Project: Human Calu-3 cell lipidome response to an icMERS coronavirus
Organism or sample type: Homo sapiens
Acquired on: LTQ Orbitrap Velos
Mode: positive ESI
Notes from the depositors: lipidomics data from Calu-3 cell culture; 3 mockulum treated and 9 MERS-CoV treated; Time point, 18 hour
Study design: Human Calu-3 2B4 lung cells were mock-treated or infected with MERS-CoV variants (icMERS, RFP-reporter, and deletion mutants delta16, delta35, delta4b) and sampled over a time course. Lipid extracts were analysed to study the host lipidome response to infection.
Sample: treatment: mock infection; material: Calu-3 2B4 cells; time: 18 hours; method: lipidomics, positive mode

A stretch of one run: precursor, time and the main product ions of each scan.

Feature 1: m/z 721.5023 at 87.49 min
639.7980/0.054
473.5503/0.048
400.9956/0.142
394.8866/0.050
373.3813/0.065
357.9122/0.054
280.3117/0.054
187.1454/0.051
185.0759/0.119
184.0726/1.000
161.9751/0.052
119.0107/0.058

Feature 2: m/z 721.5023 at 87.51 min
705.5229/0.175
704.5233/0.585
703.6653/0.887
703.0542/0.505
686.5668/0.180
685.4009/0.146
678.7792/0.212
677.9433/0.212
663.4979/0.422
662.4994/0.379
661.4993/1.000
660.5933/0.222
647.6453/0.147
639.3804/0.426
636.1270/0.313
633.6241/0.174
606.5046/0.135
597.6086/0.238
563.4041/0.154
533.2097/0.196
423.3287/0.143
184.1034/0.349

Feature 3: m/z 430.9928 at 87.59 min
343.0160/0.041
320.9188/0.052
312.2962/0.145
311.2935/0.711
210.9494/0.206
208.9525/0.396
184.9857/0.044
183.7939/0.033
149.0449/0.034
133.9136/0.031
130.9423/0.032
104.9918/0.740
98.9836/1.000
95.0857/0.034

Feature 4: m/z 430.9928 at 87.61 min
414.3745/0.076
413.3035/0.484
412.3358/0.177
395.1048/0.122
387.1226/0.063
373.0993/0.186
371.1945/0.319
369.4125/0.083
349.0271/0.422
348.0511/0.065
342.9969/0.152
342.1054/0.056
322.0434/0.057
320.9630/0.660
318.9097/0.453
312.3885/0.190
311.2861/1.000
236.9978/0.176
210.9687/0.053
208.9356/0.150
123.0369/0.062
104.9441/0.185

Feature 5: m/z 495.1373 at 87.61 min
439.2019/0.620
383.1396/0.375
327.0771/0.100
259.0641/1.000
217.0167/0.030

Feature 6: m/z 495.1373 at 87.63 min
478.4023/0.037
477.4585/0.165
476.4905/0.075
439.2803/0.829
437.3455/0.072
435.2715/0.106
413.3504/0.092
383.2806/0.045
259.0603/1.000

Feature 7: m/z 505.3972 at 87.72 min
496.8700/0.228
488.4226/0.281
487.4034/1.000
475.5619/0.038
469.4593/0.071
463.3958/0.037
461.3604/0.072
447.1922/0.208
446.1315/0.076
445.2246/0.202
443.3451/0.097
431.4158/0.046
429.2974/0.037
423.1467/0.221
421.0887/0.083
419.9403/0.047
399.1557/0.057
389.1877/0.036
363.1968/0.039
341.1391/0.044
309.2079/0.045
295.3126/0.036

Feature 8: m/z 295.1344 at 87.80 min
278.2039/0.112
277.3029/1.000
267.3343/0.062
259.2169/0.132
254.2109/0.036
253.1483/0.076
251.1797/0.083
249.2334/0.099
237.0633/0.314
235.1653/0.318
223.2065/0.042
221.2373/0.120
207.1979/0.073
197.1451/0.037
195.1684/0.038
181.0800/0.058
179.0516/0.103
177.1909/0.060
163.1316/0.047
149.1446/0.064
137.0991/0.068
123.0708/0.046

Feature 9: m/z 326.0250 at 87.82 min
267.9915/0.071
267.0099/0.217
266.9857/1.000
266.0050/0.112
249.9734/0.131
233.0350/0.035
224.9782/0.549
223.9941/0.301
163.0337/0.035
98.9836/0.138

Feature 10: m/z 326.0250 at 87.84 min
310.2350/0.059
309.2007/0.251
308.2132/0.093
291.2487/0.041
285.2825/0.044
283.2482/0.032
281.2932/0.033
269.0495/0.059
268.0629/0.038
266.9751/1.000
266.0482/0.044
253.1393/0.080
250.9693/0.247
245.0925/0.158
239.1606/0.046
221.1017/0.048
197.0233/0.045
195.1157/0.032
183.0612/0.054
174.9695/0.038
136.9470/0.046
133.0137/0.034

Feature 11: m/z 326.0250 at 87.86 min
309.2617/0.180
308.2675/0.366
307.3270/0.183
298.1916/0.042
291.2568/0.034
284.1913/0.100
268.1816/0.036
267.0299/0.316
266.0303/1.000
265.2090/0.103
252.1902/0.031
244.1657/0.040
241.1283/0.034
214.1324/0.033
193.2187/0.050

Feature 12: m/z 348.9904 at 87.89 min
332.2444/0.103
331.2373/1.000
330.3974/0.214
321.3766/0.117
313.2895/0.138
307.0865/0.253
305.2985/0.216
304.1158/0.070
303.2275/0.073
291.1949/0.301
289.1793/0.330
277.2313/0.078
275.2015/0.102
267.0872/0.351
261.1951/0.085
245.2068/0.062
203.1456/0.089
195.0397/0.087
187.0200/0.081
179.1273/0.093
149.0814/0.059
99.0860/0.072

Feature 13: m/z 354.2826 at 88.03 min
337.2590/0.259
336.2992/0.287
296.1815/0.033
295.1717/0.030
294.2302/0.054
268.9988/0.033
267.1613/0.037
175.0002/0.501
102.9892/1.000

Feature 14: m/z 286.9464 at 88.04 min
205.0437/0.032
177.0671/0.132
104.9918/1.000

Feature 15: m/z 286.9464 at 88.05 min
270.0961/0.146
269.1783/0.487
268.1890/0.200
245.1212/0.121
244.2354/0.051
243.1331/0.053
241.2600/0.055
231.1620/0.044
228.9836/0.216
227.1338/0.261
226.2260/0.116
223.2208/0.048
214.2731/0.042
213.0269/0.111
205.0953/0.239
203.2574/0.041
185.1883/0.037
177.1017/0.101
156.0666/0.043
155.1568/0.063
135.0788/0.045
104.9334/1.000

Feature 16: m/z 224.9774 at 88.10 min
208.2205/0.202
207.1509/1.000
206.1493/0.060
197.1552/0.050
193.2356/0.045
189.2346/0.062
184.0284/0.326
183.1355/0.251
182.1815/0.164
179.1645/0.123
168.2150/0.055
167.0428/0.095
166.1567/0.045
165.1436/0.192
164.0360/0.132
151.0571/0.091
149.0524/0.043
137.1172/0.032
123.1110/0.059
109.1436/0.052

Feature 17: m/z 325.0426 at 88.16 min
308.2883/0.071
307.2516/0.936
306.3040/0.279
293.2069/0.054
289.1943/0.098
283.1487/0.168
281.1666/0.052
279.2400/0.077
267.1065/0.307
265.9851/0.349
265.0262/1.000
263.1591/0.090
251.2045/0.121
243.0838/0.166
241.1140/0.046
237.2023/0.084
211.0831/0.065
193.0943/0.064
181.1422/0.063
179.1420/0.046
165.0810/0.052
137.0864/0.047

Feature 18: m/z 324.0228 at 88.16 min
264.9862/1.000
264.0025/0.419
238.9992/0.059
222.9759/0.192

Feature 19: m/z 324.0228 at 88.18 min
307.2345/0.253
306.2195/1.000
305.2417/0.457
289.3192/0.091
282.1494/0.077
281.0887/0.077
279.2986/0.051
278.3125/0.115
267.2167/0.059
265.9837/0.236
265.0189/0.558
264.0640/0.900
263.2919/0.208
262.2490/0.099
261.0822/0.105
243.2261/0.050
238.9862/0.316
207.1729/0.043
180.0204/0.088
179.1159/0.094
164.0638/0.044
138.9761/0.043

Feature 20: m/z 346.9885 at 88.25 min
330.3110/0.154
329.2692/1.000
319.3383/0.107
311.3569/0.071
304.8552/0.118
303.0977/0.123
291.2989/0.113
289.0867/0.299
287.2155/0.206
285.2650/0.077
265.0568/0.280
262.0482/0.075
259.2623/0.063
249.2126/0.171
223.1932/0.059
221.1993/0.067
203.2260/0.098
186.9330/0.162
181.1233/0.057
179.1172/0.057
177.1235/0.091
161.0041/0.074

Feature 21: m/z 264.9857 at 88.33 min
264.9862/0.797
247.2416/0.042
224.9783/0.057
223.9776/0.354
222.9761/1.000
221.9921/0.078

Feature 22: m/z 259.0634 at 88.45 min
242.1537/0.115
241.1339/0.776
240.2444/0.216
231.1862/0.096
230.2596/0.057
227.1393/0.049
223.2204/0.108
216.9771/1.000
213.1341/0.169
211.1854/0.059
201.0595/0.076
199.1545/0.236
197.9240/0.057
191.0422/0.054
185.1593/0.114
179.2307/0.068
176.9811/0.171
174.0039/0.152
163.0361/0.053
156.9489/0.484
143.1320/0.050
123.0882/0.049

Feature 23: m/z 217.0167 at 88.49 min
200.2211/0.064
199.0160/0.370
198.2116/0.081
175.9913/0.031
175.0762/0.053
174.1803/0.033
173.0560/0.256
157.9514/0.045
157.0950/1.000
155.0607/0.204
132.9609/0.031
114.9776/0.060
114.1276/0.054

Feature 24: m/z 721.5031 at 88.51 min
704.7269/0.251
703.6683/1.000
702.7714/0.154
691.5299/0.059
686.6594/0.063
685.6621/0.093
678.6806/0.110
675.9215/0.065
663.5859/0.232
662.8257/0.129
661.7131/0.429
660.9831/0.267
640.3253/0.072
639.3076/0.271
636.9938/0.327
635.8035/0.204
633.5017/0.129
597.6476/0.102
573.5298/0.084
547.4791/0.127
259.0694/0.069
184.0437/0.142

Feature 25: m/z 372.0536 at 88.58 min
315.0100/0.291
283.2618/0.034
228.9007/1.000
120.9813/0.031
104.9918/0.057

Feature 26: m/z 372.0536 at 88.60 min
355.3113/0.077
354.2697/0.089
353.3593/0.051
315.0014/0.115
313.9472/1.000
312.2086/0.036
291.0023/0.068
289.9977/0.042
286.9954/0.086
283.2983/0.036

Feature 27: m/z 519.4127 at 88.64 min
510.7314/0.050
502.4466/0.233
501.5179/1.000
483.5122/0.123
476.5734/0.049
473.5213/0.074
462.2466/0.117
461.2875/0.197
460.3846/0.099
459.3824/0.321
457.5295/0.108
445.2275/0.144
437.2477/0.168
435.2234/0.103
434.2635/0.113
431.3995/0.064
387.3632/0.061
375.2579/0.049
313.2212/0.049
291.2224/0.048
283.1691/0.064
255.2535/0.061

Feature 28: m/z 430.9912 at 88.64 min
413.3343/0.036
410.4171/0.037
371.1549/0.049
343.0134/0.104
320.9202/0.081
318.9220/0.052
312.2961/0.157
311.2936/0.722
210.9498/0.178
208.9526/0.488
184.9849/0.043
104.9918/0.864
98.9836/1.000
95.9411/0.037

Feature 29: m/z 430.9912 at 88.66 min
414.3474/0.220
413.3214/0.706
412.3518/0.220
395.3699/0.126
389.2700/0.081
373.2948/0.210
371.2081/0.260
370.3457/0.063
349.0043/0.555
347.1545/0.060
346.1896/0.173
343.0813/0.223
321.0073/1.000
318.9780/0.537
312.3724/0.255
311.3708/0.954
275.1665/0.089
267.0639/0.071
237.1130/0.238
211.0387/0.102
209.0007/0.083
104.9341/0.248

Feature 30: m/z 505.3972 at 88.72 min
497.4403/0.079
496.7581/0.337
488.4351/0.245
487.4473/1.000
486.8187/0.093
477.5422/0.048
469.4020/0.059
463.4146/0.050
461.3732/0.135
447.3207/0.169
446.0848/0.078
445.1475/0.293
431.3688/0.080
429.2242/0.045
423.0513/0.152
421.0864/0.047
420.3301/0.058
417.3598/0.111
403.3735/0.104
387.2865/0.048
363.1418/0.058
151.1619/0.045

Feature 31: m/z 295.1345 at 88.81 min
278.2011/0.169
277.1461/1.000
267.2031/0.103
259.1005/0.113
253.2082/0.105
251.1392/0.054
241.1185/0.040
239.1751/0.077
237.0349/0.396
236.0216/0.079
235.1060/0.208
221.1176/0.159
220.2517/0.044
207.0784/0.050
181.0367/0.037
179.0218/0.123
177.1538/0.042
169.1070/0.038
139.0185/0.045
137.0709/0.048
135.1191/0.058
123.0229/0.048

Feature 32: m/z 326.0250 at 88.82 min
267.9923/0.074
267.0096/0.223
266.9856/1.000
266.0049/0.097
249.9735/0.110
233.0356/0.035
224.9782/0.520
223.9940/0.303
163.0332/0.044
98.9837/0.133

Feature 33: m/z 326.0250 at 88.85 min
318.3274/0.032
310.2290/0.039
309.2298/0.265
308.3271/0.067
291.3624/0.031
285.2317/0.057
283.1582/0.037
269.1069/0.060
268.0579/0.067
267.0238/1.000
266.1372/0.042
265.1722/0.034
253.0875/0.077
251.0009/0.312
245.1361/0.156
197.1244/0.082
183.0752/0.057
175.0666/0.040
137.0511/0.035
133.0382/0.038
123.0340/0.037

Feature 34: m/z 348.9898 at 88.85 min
331.2429/0.206
305.1277/0.177
289.1371/0.198
289.0070/0.203
288.9816/0.435
198.8446/0.153
184.9855/1.000
144.1807/0.170
142.9384/0.236
111.9384/0.166
104.9918/0.509

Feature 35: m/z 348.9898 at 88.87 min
340.2753/0.065
332.2958/0.190
331.3127/1.000
330.3153/0.157
321.2644/0.069
313.2954/0.088
307.1442/0.112
305.2118/0.068
303.3267/0.072
291.0750/0.256
289.0663/0.419
288.2168/0.100
275.1304/0.064
267.0075/0.455
261.1636/0.166
235.1764/0.065
233.1414/0.072
221.1211/0.074
207.1229/0.078
186.9730/0.099
162.9793/0.093
151.0923/0.078

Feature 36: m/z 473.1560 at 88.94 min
465.0226/0.044
438.0444/0.040
417.2175/1.000
361.1547/0.478
325.1627/0.052
296.9407/0.097
255.1234/0.048
237.0825/0.474
209.0806/0.046
195.0353/0.773
181.0817/0.069
166.9818/0.038
164.0782/0.040
116.9677/0.066
104.9918/0.110
103.0751/0.094

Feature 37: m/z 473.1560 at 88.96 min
456.2604/0.063
455.3474/0.179
437.5015/0.032
430.3973/0.035
417.2456/0.671
415.3727/0.117
414.7450/0.076
413.3794/0.148
412.3530/0.035
399.3170/0.050
391.1529/0.080
389.1493/0.032
388.2109/0.105
385.2489/0.034
363.1790/0.034
356.9928/0.033
341.2627/0.052
287.1209/0.031
237.0417/1.000
195.0214/0.066

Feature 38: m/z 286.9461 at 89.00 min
205.0430/0.034
177.0668/0.100
104.9918/1.000

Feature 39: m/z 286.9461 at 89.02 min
270.1810/0.064
269.2177/0.519
268.1969/0.110
251.2961/0.053
245.2007/0.072
244.0106/0.187
241.1727/0.050
231.2660/0.071
228.9923/0.195
228.2326/0.087
227.0275/0.160
225.1408/0.061
213.1242/0.065
205.0154/0.263
203.2392/0.041
199.0565/0.047
197.1250/0.035
177.0392/0.068
147.1788/0.044
137.1789/0.068
105.9138/0.046
104.9419/1.000

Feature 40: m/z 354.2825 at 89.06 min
337.2800/0.410
336.2607/0.212
296.2669/0.038
294.1985/0.076
269.0862/0.042
175.0569/0.565
103.0426/1.000

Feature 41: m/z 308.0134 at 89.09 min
290.1740/0.160
266.9886/1.000
224.9783/0.243
178.0275/0.055
162.0072/0.032

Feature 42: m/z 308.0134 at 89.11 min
291.2779/0.431
290.2628/1.000
289.1784/0.412
280.2244/0.075
273.3099/0.116
267.0738/0.485
266.3206/0.113
265.0921/0.069
251.1068/0.155
250.2223/0.075
249.1834/0.307
248.0930/0.382
247.1798/0.081
234.1161/0.059
224.0810/0.072
222.9752/0.063
212.1842/0.073
210.1899/0.059
178.1146/0.202
170.0979/0.065
164.0412/0.081
138.0132/0.061

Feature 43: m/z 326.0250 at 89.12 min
266.9887/1.000
266.0054/0.430
224.9784/0.336
223.9778/0.065
222.9934/0.033

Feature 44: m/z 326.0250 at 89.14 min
309.2261/0.038
308.2231/0.312
307.3533/0.234
293.0546/0.031
291.3290/0.033
290.2559/0.050
284.1852/0.046
268.1866/0.071
267.1181/0.236
265.9898/1.000
265.0450/0.099
251.1807/0.032
244.0081/0.030
238.0932/0.034

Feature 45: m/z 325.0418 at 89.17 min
308.3519/0.103
307.2910/0.832
306.2830/0.208
289.1668/0.097
283.3057/0.072
279.1864/0.056
267.1405/0.239
266.0042/0.273
265.0385/1.000
264.2772/0.040
263.1527/0.054
251.3161/0.063
247.2527/0.040
243.1407/0.104
237.1431/0.054
223.0944/0.045
208.8488/0.060
195.1540/0.037
193.1500/0.060
180.9640/0.103
165.1356/0.036
138.9921/0.037

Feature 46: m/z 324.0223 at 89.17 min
264.9863/1.000
264.0025/0.428
238.9991/0.067
222.9759/0.189

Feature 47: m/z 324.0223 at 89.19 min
307.2706/0.173
306.2182/1.000
305.2512/0.483
288.1961/0.097
287.2867/0.079
281.1928/0.065
279.2962/0.072
277.3056/0.059
267.0912/0.110
266.0871/0.151
265.0041/0.592
264.0292/0.640
263.2902/0.247
261.1346/0.071
249.0338/0.061
239.1523/0.090
226.2400/0.071
209.0572/0.070
195.0989/0.061
193.0298/0.067
180.0696/0.072
178.9619/0.075

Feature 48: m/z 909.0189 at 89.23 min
900.0514/0.042
891.8938/0.219
890.9957/0.177
873.8054/0.040
851.8750/0.044
850.9069/1.000
849.7122/0.535
848.7024/0.099
827.1057/0.067
824.8060/0.083
823.9797/0.156
822.7151/0.044
821.6006/0.065
744.9691/0.057
665.6116/0.051
649.6050/0.093
635.6927/0.064
627.6838/0.136
626.4784/0.075
625.4089/0.075
607.7662/0.100
599.6335/0.073

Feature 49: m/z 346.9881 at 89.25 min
330.3544/0.193
329.3981/1.000
328.3356/0.067
311.2325/0.122
305.3025/0.087
303.0205/0.111
301.3568/0.160
291.1212/0.089
289.2808/0.127
287.3325/0.393
275.2528/0.068
265.0092/0.186
262.1360/0.086
259.2533/0.087
231.1069/0.070
219.1381/0.074
193.1688/0.070
187.0946/0.113
163.0781/0.056
151.1348/0.132
137.0999/0.071
81.0032/0.068

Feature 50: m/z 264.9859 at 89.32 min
264.9862/0.785
247.2416/0.038
224.9781/0.057
223.9775/0.339
222.9760/1.000
221.9922/0.071

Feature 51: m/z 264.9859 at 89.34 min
248.1268/0.085
247.3013/1.000
229.2555/0.083
223.1299/0.069
221.2111/0.049
209.1507/0.045
207.1542/0.106
205.2122/0.182
204.1191/0.050
191.1599/0.073
181.0747/0.039
177.2133/0.098
165.1533/0.057
163.1966/0.055
151.1592/0.097
149.0569/0.060
137.0756/0.071
135.1703/0.073
123.0688/0.070
121.1304/0.041
95.1303/0.053
80.9597/0.061

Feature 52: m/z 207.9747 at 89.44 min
207.9755/1.000
202.8338/0.006
190.1216/0.012
180.7777/0.007
166.1238/0.008
166.0856/0.029
151.1205/0.009
150.0094/0.009
125.0706/0.043

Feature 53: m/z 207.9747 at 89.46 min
191.0522/0.748
190.0656/0.862
189.1889/0.452
180.1094/0.469
179.1241/0.121
166.9267/0.361
166.1031/1.000
165.0809/0.481
163.9706/0.076
151.1624/0.188
150.0717/0.255
149.0219/0.296
148.0126/0.108
138.0621/0.137
135.9737/0.085
133.0779/0.107
125.1408/0.122
119.0085/0.072
111.0312/0.094
108.9879/0.098
98.9978/0.076
97.1067/0.159

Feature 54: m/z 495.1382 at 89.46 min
439.2018/0.335
383.1393/0.091
259.0641/1.000

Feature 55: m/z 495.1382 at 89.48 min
478.4509/0.032
477.4558/0.206
476.4995/0.070
459.4178/0.050
439.2101/0.892
437.3730/0.062
435.4230/0.079
413.1810/0.095
410.1725/0.036
383.1650/0.033
259.0240/1.000

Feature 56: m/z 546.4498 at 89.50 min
529.4169/1.000
528.4762/0.357
527.8029/0.088
511.3935/0.075
504.6064/0.070
503.4138/0.065
489.1610/0.110
488.3231/0.141
487.3887/0.211
486.3309/0.140
485.4019/0.076
483.1906/0.075
465.1754/0.074
464.1420/0.087
462.1526/0.064
461.2908/0.133
460.4187/0.050
458.3648/0.054
447.4390/0.210
403.2892/0.051
383.1496/0.046
245.1517/0.044

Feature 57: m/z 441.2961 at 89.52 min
424.4132/0.150
423.3474/1.000
405.4061/0.107
398.8470/0.177
397.3547/0.154
385.2464/0.142
383.1891/0.241
382.4127/0.170
381.3410/0.763
367.3236/0.219
359.0845/0.302
357.2226/0.193
356.1551/0.219
353.2403/0.226
325.3584/0.100
315.2583/0.249
311.2794/0.177
309.2914/0.283
301.2183/0.109
269.2481/0.156
259.0373/0.174
253.1505/0.145

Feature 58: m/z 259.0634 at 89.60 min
242.1979/0.318
241.1782/0.543
240.1503/0.227
231.0865/0.140
217.8924/0.062
216.9382/1.000
216.0381/0.056
215.1719/0.313
213.0885/0.124
203.2501/0.060
200.9639/0.140
199.0428/0.212
198.2304/0.151
197.1941/0.085
186.9353/0.050
184.2199/0.040
177.0391/0.179
163.1813/0.062
156.8046/0.496
152.1870/0.045
151.0512/0.057
120.9620/0.055

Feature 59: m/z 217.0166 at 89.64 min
199.0975/0.414
176.0183/0.054
175.0976/0.065
174.1201/0.044
173.1308/0.488
158.0196/0.078
157.0238/1.000
155.0528/0.415
115.0711/0.053
114.0810/0.031
111.0850/0.045
59.0571/0.047

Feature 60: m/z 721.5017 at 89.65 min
617.3243/0.056
554.7583/0.070
435.2050/0.065
400.9944/0.212
336.2675/0.051
335.7056/0.060
303.7542/0.060
241.0416/0.059
207.9706/0.059
207.9538/0.049
185.0759/0.101
184.0726/1.000
158.0945/0.063
155.0022/0.063
123.8544/0.064
120.8862/0.053

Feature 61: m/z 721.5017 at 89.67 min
704.6735/0.256
703.6832/1.000
703.0439/0.395
686.4315/0.145
685.5720/0.177
679.9609/0.123
678.1701/0.127
664.4620/0.117
663.5059/0.362
662.2850/0.135
661.4152/0.886
647.5958/0.218
643.3871/0.190
640.1472/0.158
639.2249/0.360
636.0581/0.298
615.1226/0.094
557.4704/0.135
499.4198/0.091
489.4942/0.097
423.7340/0.134
184.0257/0.235

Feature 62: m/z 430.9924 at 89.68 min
371.1560/0.044
361.0254/0.039
355.1392/0.039
343.0128/0.103
320.9175/0.087
318.9214/0.051
312.2971/0.193
311.2934/0.818
210.9490/0.201
208.9525/0.484
195.0324/0.048
188.8642/0.038
184.9854/0.040
104.9918/0.909
98.9836/1.000
91.9308/0.034

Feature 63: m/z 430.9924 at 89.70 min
414.2871/0.112
413.3087/0.663
412.3714/0.218
389.2112/0.078
387.2881/0.071
385.2758/0.091
373.1546/0.190
371.1493/0.245
369.4532/0.062
349.0045/0.533
346.2706/0.078
343.0726/0.181
342.1108/0.079
320.9238/0.780
318.8773/0.402
313.1694/0.061
311.3332/1.000
259.1719/0.093
236.9724/0.178
210.9343/0.082
208.9462/0.142
104.9062/0.242
